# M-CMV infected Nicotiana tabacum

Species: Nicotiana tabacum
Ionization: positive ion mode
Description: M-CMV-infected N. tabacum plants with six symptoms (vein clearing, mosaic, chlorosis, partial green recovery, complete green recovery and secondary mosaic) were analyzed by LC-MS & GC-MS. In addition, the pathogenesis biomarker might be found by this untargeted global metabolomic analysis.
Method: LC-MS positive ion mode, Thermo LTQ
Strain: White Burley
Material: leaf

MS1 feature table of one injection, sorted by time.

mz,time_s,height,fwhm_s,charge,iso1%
588.3,285,1.4e4,6,-,-
505.3,285,1.2e4,2,-,-
427.5,285,2.2e4,3,-,-
160.3,285,1.8e4,12,-,-
857.6,285,1.5e4,2,-,-
449.3,285,1.4e4,2,-,-
521.2,285,1.3e4,2,-,-
820.5,286,4.5e4,2,1,57
213.2,286,3.1e4,2,-,-
221.2,286,2.7e4,2,-,-
215.3,286,2.6e4,4,-,-
803.2,286,2.5e4,2,-,-
867.9,286,1.6e4,2,-,-
825.5,286,1.2e4,3,-,-
222.2,286,1.1e4,11,-,-
849.3,286,2.2e4,2,-,-
831.7,286,2.0e4,2,1,44
541.4,286,1.4e4,14,-,-
840.8,286,1.2e4,1,-,-
881.9,286,1.1e4,3,-,-
883.3,286,1.1e4,6,-,-
296.5,287,3.2e4,3,-,-
474.3,287,1.7e4,2,1,45
908.2,287,1.1e4,4,-,-
889.5,287,1.0e4,5,-,-
887.6,287,2.2e4,5,-,-
263.3,287,1.6e4,2,-,-
824.5,287,1.1e4,5,-,-
428.5,288,2.6e4,3,-,-
954.9,288,2.2e4,2,-,-
421.8,288,2.0e4,2,-,-
345.5,288,1.8e4,2,-,-
734.3,288,1.2e4,2,-,-
422.4,288,4.6e4,1,1,35
288.4,288,4.5e4,5,-,-
272.3,288,3.9e4,2,-,-
427.4,288,3.6e4,3,-,-
390.6,288,1.5e4,4,-,-
999.4,288,1.5e4,3,-,-
423.2,288,1.3e4,4,-,-
